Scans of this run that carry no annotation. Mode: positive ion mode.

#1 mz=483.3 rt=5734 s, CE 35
<mz>263.3 279.4 286.2 311.2 341.4 409.3 423.5 425.4 427.3 465.3</mz>
<intensity>5.4 4.7 5.0 6.7 68.8 12.5 10.2 6.0 5.5 100.0</intensity>

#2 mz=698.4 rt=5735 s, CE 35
<mz>484.5 501.4 502.4 528.0 551.0 645.7 646.5 664.2 665.5 681.7</mz>
<intensity>8.6 39.4 84.9 6.9 5.6 22.3 100.0 36.4 7.1 7.9</intensity>

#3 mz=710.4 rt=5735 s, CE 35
<mz>325.4 509.3 535.9 597.5 598.5 650.5 652.2 666.3 691.5 693.3</mz>
<intensity>15.8 13.2 28.3 62.5 100.0 13.7 15.7 11.7 26.7 11.8</intensity>

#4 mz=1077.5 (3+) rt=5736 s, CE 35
<mz>991.8 1010.1 1024.0 1059.5 1102.9 1211.0 1366.7 1420.2 1543.6 1781.3</mz>
<intensity>46.2 75.4 61.8 84.6 100.0 45.3 44.9 45.9 57.5 71.5</intensity>

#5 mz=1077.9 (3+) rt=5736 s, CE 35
<mz>706.9 715.3 765.2 835.2 894.3 952.9 1010.1 1025.3 1103.1 1233.5</mz>
<intensity>69.1 100.0 87.6 70.6 97.0 81.4 99.1 90.7 98.8 85.7</intensity>

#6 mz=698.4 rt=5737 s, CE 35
<mz>269.2 501.5 502.4 639.2 645.7 646.5 650.3 663.6 664.5 681.4</mz>
<intensity>7.7 37.5 100.0 5.9 13.0 75.2 5.4 15.9 10.2 5.9</intensity>

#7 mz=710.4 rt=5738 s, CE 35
<mz>314.3 323.4 436.3 438.7 595.6 597.7 598.7 620.4 674.2 692.8</mz>
<intensity>27.1 45.8 26.1 21.1 29.3 71.8 100.0 21.2 45.4 65.2</intensity>

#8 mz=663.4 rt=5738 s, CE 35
<mz>377.2 459.3 501.4 519.3 551.3 597.5 603.5 607.2 627.6 645.3</mz>
<intensity>12.8 18.8 61.1 12.5 14.8 14.6 18.5 18.0 62.8 100.0</intensity>

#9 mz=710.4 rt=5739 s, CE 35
<mz>395.5 419.3 421.4 598.7 637.2 651.4 677.8 683.1 693.0 694.0</mz>
<intensity>29.2 41.5 29.2 100.0 34.6 45.0 30.3 31.2 46.6 39.8</intensity>

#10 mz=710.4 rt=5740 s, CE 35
<mz>363.2 511.2 527.1 528.4 581.4 599.8 649.4 651.6 667.4 693.4</mz>
<intensity>53.0 66.9 71.0 45.6 59.4 43.9 31.6 49.8 40.3 100.0</intensity>

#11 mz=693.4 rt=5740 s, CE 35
<mz>383.2 433.2 483.5 505.4 579.3 619.5 631.5 661.5 674.5 675.4</mz>
<intensity>36.1 40.3 37.2 35.5 35.3 36.6 36.6 47.8 61.5 100.0</intensity>

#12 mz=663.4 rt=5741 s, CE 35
<mz>451.3 501.4 517.5 573.5 603.5 605.5 607.3 627.3 644.7 645.4</mz>
<intensity>20.1 55.3 14.7 17.1 20.6 15.1 45.8 43.4 31.8 100.0</intensity>

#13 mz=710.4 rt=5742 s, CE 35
<mz>379.2 389.1 439.4 513.4 523.5 528.4 543.4 651.5 681.7 693.1</mz>
<intensity>51.8 84.9 51.0 45.7 48.2 55.8 45.8 63.7 43.6 100.0</intensity>

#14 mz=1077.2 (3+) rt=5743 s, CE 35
<mz>497.3 721.1 790.8 943.5 1009.8 1010.4 1017.6 1103.7 1269.1 1325.8</mz>
<intensity>45.7 59.9 67.0 46.7 100.0 55.3 65.4 56.4 84.3 75.8</intensity>

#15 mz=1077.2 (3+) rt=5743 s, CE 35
<mz>765.2 784.4 943.9 999.9 1010.2 1025.1 1033.1 1058.7 1211.0 1343.0</mz>
<intensity>47.3 35.1 44.8 61.8 51.8 100.0 39.2 35.6 79.2 44.2</intensity>

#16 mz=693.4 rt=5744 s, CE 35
<mz>391.4 491.3 519.4 520.8 521.5 531.3 552.8 621.3 633.6 675.3</mz>
<intensity>28.9 19.8 22.2 24.4 37.8 31.0 28.0 20.7 38.5 100.0</intensity>

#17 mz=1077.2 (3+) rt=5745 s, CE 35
<mz>675.2 943.6 985.0 990.9 1001.9 1025.1 1058.2 1232.5 1596.7 1855.2</mz>
<intensity>100.0 65.3 46.2 48.0 49.6 90.1 56.2 57.0 54.7 53.1</intensity>

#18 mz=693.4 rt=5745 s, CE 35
<mz>309.3 365.0 366.4 435.5 574.6 581.7 596.1 635.3 663.4 676.3</mz>
<intensity>47.8 24.9 29.6 38.4 51.3 40.3 27.4 35.0 38.8 100.0</intensity>

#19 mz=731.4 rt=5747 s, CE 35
<mz>351.2 475.5 481.2 501.6 507.3 601.7 665.2 677.5 712.7 713.4</mz>
<intensity>18.4 16.7 30.9 46.6 100.0 17.1 24.4 18.4 18.4 19.0</intensity>

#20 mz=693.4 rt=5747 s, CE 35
<mz>325.2 356.9 405.2 467.4 521.2 564.4 633.9 635.6 663.3 675.5</mz>
<intensity>70.0 52.2 59.0 43.3 51.0 46.3 62.3 66.6 100.0 73.6</intensity>

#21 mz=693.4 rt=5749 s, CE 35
<mz>279.1 425.6 493.3 633.6 634.5 648.6 650.3 675.1 676.3 693.8</mz>
<intensity>28.2 30.2 23.3 29.0 34.7 32.4 45.2 23.3 100.0 56.4</intensity>

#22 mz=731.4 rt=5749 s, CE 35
<mz>481.2 501.4 507.2 529.5 533.2 545.7 619.5 677.3 699.5 713.1</mz>
<intensity>12.8 41.5 100.0 13.3 22.6 15.5 28.5 22.4 14.6 15.3</intensity>

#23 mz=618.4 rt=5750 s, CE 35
<mz>221.1 233.3 299.3 383.3 414.4 490.4 508.4 564.4 582.4 600.3</mz>
<intensity>17.7 21.1 16.9 33.2 22.6 30.1 15.4 18.3 100.0 97.2</intensity>

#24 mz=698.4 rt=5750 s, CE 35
<mz>307.2 483.6 501.4 645.3 663.1</mz>
<intensity>4.0 7.0 100.0 45.4 7.0</intensity>

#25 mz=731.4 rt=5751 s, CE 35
<mz>481.3 501.3 507.3 533.3 565.1 619.5 676.8 677.5 712.7 713.6</mz>
<intensity>82.1 25.0 100.0 21.4 21.1 35.7 20.9 27.1 25.9 30.0</intensity>

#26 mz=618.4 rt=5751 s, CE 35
<mz>225.0 233.2 237.3 271.3 399.4 414.4 490.6 526.3 582.4 600.3</mz>
<intensity>16.9 16.0 14.0 12.9 12.8 20.1 13.5 13.2 100.0 98.1</intensity>

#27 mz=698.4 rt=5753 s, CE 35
<mz>483.4 501.4 645.4 663.2 680.8</mz>
<intensity>8.3 100.0 46.0 16.3 6.5</intensity>

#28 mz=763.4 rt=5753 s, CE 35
<mz>373.8 403.6 446.3 515.3 544.3 579.4 633.6 675.3 705.4 717.7</mz>
<intensity>99.2 66.7 64.5 85.3 85.4 93.8 63.4 72.2 69.8 100.0</intensity>

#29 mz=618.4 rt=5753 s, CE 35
<mz>221.2 233.2 270.2 311.2 337.4 383.3 414.3 567.2 582.5 600.3</mz>
<intensity>16.3 14.1 14.2 15.1 14.9 28.6 19.2 14.2 61.7 100.0</intensity>

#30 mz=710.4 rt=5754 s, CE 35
<mz>396.4 439.1 501.6 545.5 599.4 600.7 624.2 658.9 677.3 694.6</mz>
<intensity>29.8 24.2 47.3 21.6 31.2 35.6 23.4 24.1 35.8 100.0</intensity>

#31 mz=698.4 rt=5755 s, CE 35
<mz>307.3 409.3 483.3 501.4 627.3 645.3 663.4</mz>
<intensity>3.4 3.3 9.4 100.0 4.9 44.2 15.2</intensity>

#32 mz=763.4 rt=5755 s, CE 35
<mz>379.1 393.1 398.8 419.6 571.3 633.5 647.5 703.6 704.9 745.4</mz>
<intensity>17.0 27.9 16.8 29.0 30.7 16.3 26.6 100.0 16.4 82.4</intensity>

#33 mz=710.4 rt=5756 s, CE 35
<mz>324.8 374.2 515.4 538.7 650.5 652.7 666.5 693.4 694.5 695.4</mz>
<intensity>32.3 44.1 47.6 28.4 41.5 33.6 27.1 28.2 100.0 29.6</intensity>

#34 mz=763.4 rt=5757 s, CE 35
<mz>422.0 437.4 489.2 524.9 593.5 633.0 703.2 727.3 745.5 763.8</mz>
<intensity>47.7 43.0 54.9 65.6 48.7 69.5 56.1 100.0 50.6 45.4</intensity>

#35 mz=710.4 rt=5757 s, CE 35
<mz>297.3 347.1 428.2 463.9 501.1 652.5 681.1 693.6 694.4 695.7</mz>
<intensity>54.9 57.2 100.0 56.2 87.9 80.4 78.9 57.3 58.8 93.4</intensity>

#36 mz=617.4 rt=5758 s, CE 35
<mz>223.1 225.1 321.4 375.3 387.3 431.4 557.3 559.6 581.5 599.4</mz>
<intensity>6.2 9.1 6.0 6.2 7.0 27.3 6.7 8.2 15.1 100.0</intensity>

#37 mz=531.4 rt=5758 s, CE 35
<mz>287.3 359.3 380.2 459.2 464.4 469.6 473.4 487.4 512.0 513.3</mz>
<intensity>15.6 15.9 19.0 11.0 19.9 16.3 22.3 13.6 21.0 100.0</intensity>

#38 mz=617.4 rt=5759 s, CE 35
<mz>209.1 221.2 261.2 311.2 391.3 431.3 441.3 559.3 581.4 599.4</mz>
<intensity>8.4 10.5 7.3 7.0 7.1 44.1 8.8 19.6 21.6 100.0</intensity>

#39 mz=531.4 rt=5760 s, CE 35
<mz>321.6 401.2 403.3 443.2 447.3 457.2 487.3 503.6 513.0 513.7</mz>
<intensity>25.8 25.5 23.2 39.9 32.9 31.2 37.2 25.0 83.1 100.0</intensity>

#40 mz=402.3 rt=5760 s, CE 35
<mz>238.4 290.1 294.2 312.3 317.6 318.2 319.2 340.6 384.5 387.0</mz>
<intensity>10.1 6.4 7.8 12.1 16.7 39.1 14.4 100.0 16.9 12.9</intensity>

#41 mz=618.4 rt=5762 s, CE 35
<mz>225.1 271.3 491.4 507.6 531.4 550.5 565.5 576.6 583.4 601.4</mz>
<intensity>18.0 18.7 16.1 15.6 16.3 15.5 21.6 15.5 87.3 100.0</intensity>

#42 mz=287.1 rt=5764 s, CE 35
<mz>203.0</mz>
<intensity>100.0</intensity>

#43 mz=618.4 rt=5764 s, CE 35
<mz>255.2 301.3 365.3 415.4 491.5 523.3 532.8 583.6 586.6 601.4</mz>
<intensity>34.9 30.1 32.0 25.1 44.8 29.2 36.8 84.8 24.8 100.0</intensity>

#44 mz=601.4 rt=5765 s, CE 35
<mz>255.0 393.3 411.3 413.2 471.2 513.5 527.3 557.6 583.4 584.3</mz>
<intensity>14.4 32.6 18.5 13.6 11.1 12.2 21.6 10.6 100.0 10.9</intensity>

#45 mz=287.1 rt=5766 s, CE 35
<mz>202.1 203.0</mz>
<intensity>3.1 100.0</intensity>

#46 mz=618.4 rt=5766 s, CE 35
<mz>209.1 255.1 271.3 491.3 519.3 531.3 559.4 575.3 583.3 601.5</mz>
<intensity>21.6 31.5 19.2 45.4 19.1 19.8 37.6 18.8 93.4 100.0</intensity>

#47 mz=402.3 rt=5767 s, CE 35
<mz>133.1 283.3 313.2 317.2 318.1 340.4 370.9 374.3 384.4 385.3</mz>
<intensity>23.0 20.6 20.9 60.4 100.0 99.9 23.7 24.1 44.1 66.4</intensity>

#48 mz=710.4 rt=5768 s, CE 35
<mz>462.4 484.4 535.2 561.6 596.6 597.5 598.5 664.5 691.3 692.6</mz>
<intensity>8.4 8.6 13.7 10.6 10.1 53.5 100.0 22.1 9.9 47.0</intensity>

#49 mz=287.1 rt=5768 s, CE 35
<mz>203.0</mz>
<intensity>100.0</intensity>

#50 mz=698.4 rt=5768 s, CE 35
<mz>484.5 501.4 502.4 511.3 568.8 645.7 646.4 663.6 664.5 681.4</mz>
<intensity>7.8 12.5 100.0 8.2 9.1 13.6 37.5 12.2 11.9 25.2</intensity>

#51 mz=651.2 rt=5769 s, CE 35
<mz>271.0 272.1 433.6 434.3 475.2 476.2 519.2 520.1 566.2 633.4</mz>
<intensity>100.0 92.7 3.8 5.2 3.8 5.0 38.0 65.9 6.5 6.4</intensity>

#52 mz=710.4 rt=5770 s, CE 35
<mz>294.0 411.5 514.7 528.2 597.5 598.6 650.4 665.7 667.2 692.2</mz>
<intensity>17.0 20.0 17.8 21.0 42.6 100.0 26.4 18.8 14.6 32.4</intensity>

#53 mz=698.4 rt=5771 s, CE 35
<mz>297.6 367.5 484.3 501.8 502.5 509.2 567.6 646.3 664.2 681.1</mz>
<intensity>11.9 10.2 11.7 59.3 100.0 21.6 17.2 95.1 29.6 51.4</intensity>

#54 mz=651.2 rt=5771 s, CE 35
<mz>271.1 272.0 434.1 457.3 476.1 519.1 520.2 565.9 591.1 633.4</mz>
<intensity>100.0 94.8 6.9 4.8 5.5 36.4 99.1 6.7 6.0 7.3</intensity>

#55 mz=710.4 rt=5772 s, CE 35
<mz>305.3 474.3 538.8 597.9 598.7 650.4 664.4 692.0 692.9 693.5</mz>
<intensity>9.1 9.9 7.9 60.0 100.0 9.4 14.9 42.3 11.1 17.1</intensity>

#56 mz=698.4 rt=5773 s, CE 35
<mz>462.2 501.7 502.5 568.4 625.2 639.1 646.3 664.3 680.7 681.5</mz>
<intensity>13.6 23.3 100.0 8.9 8.2 9.5 71.8 17.2 18.6 12.6</intensity>

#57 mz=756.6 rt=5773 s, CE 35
<mz>296.2 341.2 379.3 419.2 568.7 586.7 654.3 657.5 703.1 740.3</mz>
<intensity>74.2 50.9 54.2 100.0 49.9 58.4 95.6 78.7 68.6 81.3</intensity>

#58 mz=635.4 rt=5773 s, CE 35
<mz>493.4 503.2 575.3 617.4 618.3</mz>
<intensity>100.0 4.4 7.2 93.8 5.0</intensity>

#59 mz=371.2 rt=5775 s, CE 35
<mz>206.0 246.3 283.4 309.0 326.5 331.3 353.7 354.3 355.2 356.1</mz>
<intensity>6.3 10.6 17.7 5.8 6.2 9.0 13.0 100.0 6.3 17.4</intensity>

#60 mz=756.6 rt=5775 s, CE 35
<mz>309.4 406.2 498.2 500.8 514.8 523.3 539.0 685.4 724.2 738.4</mz>
<intensity>45.9 34.5 28.0 23.9 27.4 29.0 27.2 47.9 42.9 100.0</intensity>

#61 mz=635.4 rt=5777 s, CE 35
<mz>437.4 493.4 575.4 617.4</mz>
<intensity>3.3 100.0 5.0 82.8</intensity>

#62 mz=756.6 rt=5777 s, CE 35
<mz>470.5 500.5 511.6 521.7 540.4 703.6 710.6 720.1 721.2 738.4</mz>
<intensity>52.9 70.0 41.5 48.6 59.9 49.0 52.7 89.4 62.8 100.0</intensity>

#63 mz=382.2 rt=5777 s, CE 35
<mz>115.0 214.2 248.3 306.3 311.2 322.3 339.4 364.2 365.1 382.5</mz>
<intensity>7.5 12.7 10.2 10.1 10.3 9.6 8.2 100.0 23.8 20.9</intensity>

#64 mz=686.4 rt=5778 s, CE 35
<mz>228.9 388.3 471.5 489.4 507.5 554.4 615.4 633.5 667.5 668.4</mz>
<intensity>9.8 9.0 11.2 100.0 23.5 8.8 14.3 26.4 9.2 8.9</intensity>

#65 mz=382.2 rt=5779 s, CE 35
<mz>149.1 167.4 209.1 214.3 218.0 255.3 322.4 341.6 363.2 364.4</mz>
<intensity>8.2 9.8 8.9 19.6 10.8 9.0 19.5 9.0 16.6 100.0</intensity>

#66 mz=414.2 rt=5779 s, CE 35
<mz>254.4 258.9 321.1 354.2 364.9 368.3 372.5 383.5 395.2 396.3</mz>
<intensity>28.5 18.2 24.9 29.1 21.1 51.3 31.2 19.1 55.1 100.0</intensity>

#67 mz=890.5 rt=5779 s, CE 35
<mz>489.9 513.8 531.4 539.7 561.5 639.6 646.3 675.0 871.9 872.7</mz>
<intensity>24.6 21.3 100.0 28.1 26.8 26.1 33.3 30.9 21.0 22.4</intensity>

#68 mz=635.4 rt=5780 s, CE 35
<mz>493.4 537.5 617.4</mz>
<intensity>100.0 3.6 91.3</intensity>

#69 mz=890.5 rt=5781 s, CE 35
<mz>337.6 531.5 576.4 638.4 675.4 690.8 707.9 772.1 774.2 856.2</mz>
<intensity>18.8 100.0 20.6 17.8 97.3 19.6 17.9 24.7 21.9 23.2</intensity>

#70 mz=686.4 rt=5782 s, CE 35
<mz>335.3 471.5 489.5 507.3 556.1 633.3 651.2 668.0 668.7 669.5</mz>
<intensity>9.0 10.9 100.0 23.1 5.0 26.2 7.1 11.4 9.7 6.8</intensity>

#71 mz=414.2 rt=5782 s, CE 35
<mz>273.2 341.0 368.3 371.4 372.5 378.5 383.8 395.3 396.4 397.3</mz>
<intensity>21.1 13.0 12.4 15.3 12.0 11.7 13.1 57.9 100.0 15.6</intensity>

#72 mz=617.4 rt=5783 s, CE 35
<mz>233.0 378.2 432.3 455.3 506.8 520.6 560.2 582.7 599.9 600.5</mz>
<intensity>12.5 17.5 12.4 12.0 23.4 19.1 19.5 34.2 12.7 100.0</intensity>

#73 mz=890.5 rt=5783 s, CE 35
<mz>493.4 531.5 621.2 675.4 689.3 787.1 830.3 836.7 872.5 890.9</mz>
<intensity>11.8 100.0 13.6 42.3 13.3 16.4 17.1 12.7 12.5 15.4</intensity>

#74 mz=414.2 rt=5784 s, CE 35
<mz>267.0 301.3 316.4 342.2 371.4 372.5 379.3 382.3 395.4 396.3</mz>
<intensity>20.9 29.8 21.2 23.5 29.1 29.9 25.5 27.4 81.9 100.0</intensity>

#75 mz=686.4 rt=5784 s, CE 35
<mz>227.3 229.3 335.3 365.3 471.4 489.4 507.3 633.4 651.2 668.7</mz>
<intensity>5.0 3.9 11.1 4.2 8.7 100.0 18.7 20.8 18.0 10.0</intensity>

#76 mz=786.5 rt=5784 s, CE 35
<mz>313.3 471.5 483.5 489.5 539.5 557.5 596.4 691.8 750.5 768.5</mz>
<intensity>11.1 11.7 11.1 100.0 23.4 49.6 14.5 11.7 14.6 30.0</intensity>

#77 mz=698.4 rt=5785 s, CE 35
<mz>483.4 501.4 519.4 609.6 627.5 645.4 662.8 663.4 680.5</mz>
<intensity>12.3 100.0 4.1 3.7 4.1 36.1 5.1 5.4 3.2</intensity>

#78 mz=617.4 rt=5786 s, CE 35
<mz>189.2 209.1 251.4 303.2 378.4 512.3 558.3 560.3 582.3 600.5</mz>
<intensity>16.9 19.4 22.7 18.3 18.5 16.3 26.0 26.4 39.3 100.0</intensity>

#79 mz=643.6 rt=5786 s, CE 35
<mz>280.2 335.3 342.3 413.1 492.3 565.6 583.3 607.5 611.4 625.3</mz>
<intensity>43.4 48.5 38.5 39.9 57.3 41.9 100.0 45.0 64.5 74.4</intensity>

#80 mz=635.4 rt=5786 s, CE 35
<mz>361.2 493.4 537.7 617.4 618.1</mz>
<intensity>3.6 100.0 3.9 77.0 3.1</intensity>

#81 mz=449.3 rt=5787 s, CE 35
<mz>347.5 364.1 377.4 389.3 391.4 403.4 405.5 413.4 431.3 432.4</mz>
<intensity>23.1 21.9 22.4 24.7 78.7 21.3 31.3 22.4 100.0 27.1</intensity>

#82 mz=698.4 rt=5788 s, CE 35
<mz>409.5 483.4 501.4 519.4 645.4 663.1 680.4</mz>
<intensity>4.0 8.1 100.0 7.7 35.7 8.7 5.3</intensity>

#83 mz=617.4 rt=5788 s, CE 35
<mz>361.0 362.3 379.1 428.5 432.1 560.5 565.3 582.2 583.5 600.3</mz>
<intensity>9.2 14.4 13.6 8.9 11.0 8.5 8.3 29.4 8.2 100.0</intensity>

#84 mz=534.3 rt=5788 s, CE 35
<mz>245.3 284.3 296.5 323.4 332.5 379.2 432.1 474.7 476.4 516.2</mz>
<intensity>42.1 100.0 79.2 46.8 52.2 53.7 41.0 63.3 51.1 90.5</intensity>

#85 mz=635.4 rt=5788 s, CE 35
<mz>379.2 493.4 617.5</mz>
<intensity>3.3 100.0 77.2</intensity>

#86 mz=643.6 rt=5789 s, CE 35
<mz>267.0 429.2 439.2 555.4 568.5 585.4 597.4 611.4 625.3 626.1</mz>
<intensity>38.6 35.4 41.3 46.8 40.8 58.7 45.6 43.8 100.0 49.9</intensity>

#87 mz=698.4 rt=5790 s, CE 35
<mz>335.4 409.4 483.4 501.3 519.5 645.3 663.5 679.6</mz>
<intensity>5.1 6.6 10.6 100.0 6.4 36.4 5.8 3.0</intensity>

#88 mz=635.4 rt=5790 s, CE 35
<mz>493.4 617.4</mz>
<intensity>100.0 83.3</intensity>

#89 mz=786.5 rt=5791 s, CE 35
<mz>253.3 428.3 471.8 489.4 507.4 539.4 557.3 575.4 633.4 768.4</mz>
<intensity>12.0 15.6 9.8 100.0 12.1 13.9 36.7 18.5 16.0 13.2</intensity>

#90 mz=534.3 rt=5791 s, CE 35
<mz>203.1 284.6 311.4 340.3 394.2 446.6 474.2 476.4 490.4 516.4</mz>
<intensity>27.9 32.3 29.1 25.2 25.9 35.7 35.1 27.1 29.2 100.0</intensity>

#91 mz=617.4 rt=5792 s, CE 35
<mz>221.2 305.3 361.1 379.2 393.3 431.5 557.6 559.5 581.3 599.4</mz>
<intensity>9.6 10.9 8.2 19.4 8.1 24.0 9.8 18.3 12.0 100.0</intensity>

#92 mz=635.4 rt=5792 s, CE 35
<mz>379.3 492.8 493.4 537.4 617.4</mz>
<intensity>3.9 3.7 100.0 3.6 90.2</intensity>

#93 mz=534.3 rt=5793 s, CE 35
<mz>284.3 296.5 297.9 310.5 409.2 449.2 460.8 474.4 488.6 516.5</mz>
<intensity>39.1 87.2 30.8 20.8 22.6 24.1 26.4 38.7 22.8 100.0</intensity>

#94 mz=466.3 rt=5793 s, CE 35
<mz>223.3 270.3 327.3 349.3 375.1 382.3 408.2 447.6 448.4 449.5</mz>
<intensity>13.3 51.5 23.4 15.5 13.8 20.8 23.0 42.3 100.0 22.3</intensity>

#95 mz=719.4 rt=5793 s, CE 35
<mz>399.0 401.3 445.4 533.1 583.5 584.5 659.7 686.9 700.5 701.5</mz>
<intensity>40.0 42.1 34.0 36.9 72.8 91.2 53.6 33.3 100.0 68.1</intensity>

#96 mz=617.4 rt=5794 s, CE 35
<mz>225.1 377.4 379.2 389.1 427.2 431.4 559.4 571.2 581.5 599.4</mz>
<intensity>11.9 8.7 13.8 12.9 6.3 20.9 13.2 6.9 15.1 100.0</intensity>

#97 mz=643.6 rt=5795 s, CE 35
<mz>355.2 371.6 441.3 511.2 541.5 581.6 583.5 597.2 608.3 625.4</mz>
<intensity>37.9 27.1 20.6 25.7 27.1 20.7 24.4 31.2 20.4 100.0</intensity>

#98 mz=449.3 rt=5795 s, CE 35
<mz>233.2 337.4 345.3 348.1 361.3 365.3 389.3 403.4 405.4 431.4</mz>
<intensity>10.9 10.6 15.1 11.8 11.9 28.3 42.3 32.3 9.4 100.0</intensity>

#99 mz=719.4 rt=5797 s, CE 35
<mz>371.2 377.4 433.3 441.1 584.5 585.6 657.5 660.9 700.4 701.5</mz>
<intensity>24.2 25.2 24.9 44.7 100.0 48.6 24.9 32.6 52.3 60.6</intensity>

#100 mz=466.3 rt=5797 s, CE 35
<mz>241.4 246.9 270.6 339.3 390.4 405.2 408.3 448.3 457.9 466.2</mz>
<intensity>31.1 26.1 38.4 32.4 34.6 24.5 26.6 100.0 30.6 31.8</intensity>

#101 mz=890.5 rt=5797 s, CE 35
<mz>413.2 458.4 511.2 532.6 550.6 663.5 681.5 741.3 831.4 855.9</mz>
<intensity>63.0 70.1 68.0 61.7 92.7 45.9 100.0 55.3 91.2 70.1</intensity>

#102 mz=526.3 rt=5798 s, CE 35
<mz>241.2 297.1 391.3 395.2 451.9 454.8 464.8 479.9 508.4 509.3</mz>
<intensity>23.2 37.8 25.1 20.5 19.2 21.8 27.7 31.0 100.0 60.5</intensity>

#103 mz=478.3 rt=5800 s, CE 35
<mz>177.0 272.1 292.1 351.2 374.1 388.5 390.2 434.2 450.7 460.6</mz>
<intensity>18.4 18.0 13.6 17.9 13.7 29.2 19.8 16.5 19.8 100.0</intensity>

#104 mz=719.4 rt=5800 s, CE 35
<mz>399.1 441.1 479.5 557.4 583.4 584.3 585.2 659.4 700.5 701.3</mz>
<intensity>18.8 31.7 20.2 33.9 27.6 100.0 21.9 29.8 87.7 46.4</intensity>

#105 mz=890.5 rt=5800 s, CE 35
<mz>429.5 465.5 505.3 545.1 575.5 613.4 631.3 682.5 857.2 873.3</mz>
<intensity>41.2 34.2 45.3 34.1 48.4 42.0 33.3 59.0 40.1 100.0</intensity>

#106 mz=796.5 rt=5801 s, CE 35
<mz>329.1 370.9 547.4 548.1 553.5 708.1 737.5 743.3 761.1 778.6</mz>
<intensity>70.7 44.4 40.5 33.5 32.9 37.2 79.0 46.0 100.0 34.0</intensity>

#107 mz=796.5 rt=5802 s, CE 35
<mz>425.3 434.4 533.2 547.4 550.6 734.4 736.3 737.3 743.3 778.1</mz>
<intensity>43.4 48.9 71.7 60.0 44.5 61.6 45.8 91.1 44.7 100.0</intensity>

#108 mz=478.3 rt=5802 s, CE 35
<mz>306.3 358.5 387.2 388.6 418.5 420.4 421.1 450.3 460.3 461.1</mz>
<intensity>29.6 26.9 26.9 47.3 29.2 54.7 26.2 79.1 89.8 100.0</intensity>

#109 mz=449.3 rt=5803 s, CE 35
<mz>249.0 314.5 332.9 335.2 337.5 347.5 389.3 391.1 403.4 431.2</mz>
<intensity>12.0 16.1 12.1 18.0 20.3 13.8 22.7 63.5 12.8 100.0</intensity>

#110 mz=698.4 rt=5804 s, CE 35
<mz>409.4 501.4 502.5 520.6 563.4 567.2 646.3 663.9 680.9 681.9</mz>
<intensity>8.1 29.6 100.0 7.9 14.3 8.2 45.9 15.3 8.7 9.7</intensity>

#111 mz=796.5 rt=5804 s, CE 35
<mz>267.3 490.7 521.2 599.2 617.4 633.3 714.5 722.6 751.3 796.6</mz>
<intensity>48.6 100.0 34.1 42.3 68.7 47.1 37.9 36.5 59.2 37.4</intensity>

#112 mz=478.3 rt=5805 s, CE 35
<mz>324.2 341.1 348.5 391.5 415.0 417.1 417.8 420.2 450.7 461.3</mz>
<intensity>70.5 100.0 46.5 43.2 53.3 73.3 56.9 39.6 74.6 85.3</intensity>

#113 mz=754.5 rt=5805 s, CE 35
<mz>365.0 466.3 539.6 547.0 557.4 574.3 575.4 719.1 736.0 737.4</mz>
<intensity>14.2 14.3 13.8 13.8 100.0 15.2 17.3 31.3 26.0 17.8</intensity>

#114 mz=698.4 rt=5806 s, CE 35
<mz>483.7 484.5 501.3 502.4 520.0 533.1 628.2 646.4 664.4 681.4</mz>
<intensity>7.3 13.4 24.9 100.0 13.0 7.7 7.1 86.1 7.3 14.5</intensity>

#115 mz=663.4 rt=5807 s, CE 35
<mz>369.4 495.1 501.5 515.2 521.5 559.3 603.5 607.2 627.5 645.3</mz>
<intensity>9.6 8.0 13.6 12.9 100.0 8.7 16.1 16.9 18.3 53.3</intensity>

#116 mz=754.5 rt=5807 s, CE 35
<mz>297.3 394.4 423.9 489.5 539.2 548.3 557.4 591.9 701.3 735.6</mz>
<intensity>14.3 19.3 13.2 13.0 23.2 13.6 100.0 29.5 39.0 19.3</intensity>

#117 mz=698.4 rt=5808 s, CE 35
<mz>296.2 353.4 484.3 501.4 502.3 520.2 537.6 645.7 646.5 681.4</mz>
<intensity>6.9 6.5 15.4 23.9 100.0 11.4 6.9 18.3 47.0 6.9</intensity>

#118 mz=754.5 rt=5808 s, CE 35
<mz>306.8 466.5 489.5 539.3 557.4 575.6 633.5 666.1 719.5 735.8</mz>
<intensity>12.4 13.3 26.0 96.3 100.0 15.1 18.2 15.0 25.4 44.7</intensity>

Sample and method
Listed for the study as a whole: Petroselinum crispum, blank sample
Acquired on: LTQ-FT (Thermo Fisher Scientific)
Sample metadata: organism: Petroselinum crispum; treatment: greenhouse grown, 15N labeled; cultivar: Paramount; tissue: shoot
Project: LC-MS analysis of parsley
Repository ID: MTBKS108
